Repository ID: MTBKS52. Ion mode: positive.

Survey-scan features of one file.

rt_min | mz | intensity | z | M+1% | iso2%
13.15 | 140.993 | 2.9e1 | - | - | -
13.15 | 110.016 | 2.7e1 | - | - | -
13.15 | 493.160 | 2.4e1 | - | - | -
13.15 | 140.955 | 2.1e1 | - | - | -
13.15 | 465.212 | 1.9e1 | 2 | 58 | -
13.15 | 489.157 | 1.8e1 | - | - | -
13.15 | 100.008 | 1.6e1 | - | - | -
13.16 | 457.225 | 8.0e1 | - | - | -
13.16 | 184.984 | 5.2e1 | - | - | -
13.16 | 551.341 | 2.0e1 | - | - | -
13.16 | 101.068 | 2.0e1 | - | - | -
13.16 | 137.965 | 1.8e1 | - | - | -
13.18 | 165.982 | 2.3e1 | - | - | -
13.18 | 111.974 | 1.6e1 | - | - | -
13.19 | 145.955 | 2.3e1 | - | - | -
13.19 | 110.018 | 2.3e1 | - | - | -
13.19 | 142.990 | 1.8e1 | - | - | -
13.19 | 526.426 | 1.7e1 | - | - | -
13.20 | 340.352 | 4.1e1 | 1 | 33 | -
13.20 | 141.952 | 3.1e1 | - | - | -
13.21 | 417.231 | 7.0e1 | - | - | -
13.21 | 489.148 | 1.6e1 | - | - | -
13.22 | 418.245 | 1.7e1 | - | - | -
13.23 | 141.981 | 3.3e1 | - | - | -
13.23 | 137.962 | 1.5e1 | - | - | -
13.25 | 341.259 | 2.9e1 | - | - | -
13.25 | 243.880 | 2.5e1 | - | - | -
13.25 | 165.982 | 1.8e1 | - | - | -
13.26 | 158.959 | 3.5e1 | 1 | 14 | -
13.26 | 140.989 | 3.4e1 | - | - | -
13.26 | 263.235 | 3.2e1 | - | - | -
13.26 | 429.299 | 1.4e1 | - | - | -
13.27 | 113.962 | 3.6e1 | - | - | -
13.28 | 297.228 | 1.5e1 | - | - | -
13.28 | 487.344 | 3.4e1 | - | - | -
13.28 | 223.983 | 2.5e1 | - | - | -
13.31 | 140.993 | 3.5e1 | - | - | -
13.32 | 143.957 | 5.6e1 | - | - | -
13.32 | 340.354 | 5.2e1 | - | - | -
13.32 | 531.370 | 3.1e1 | - | - | -
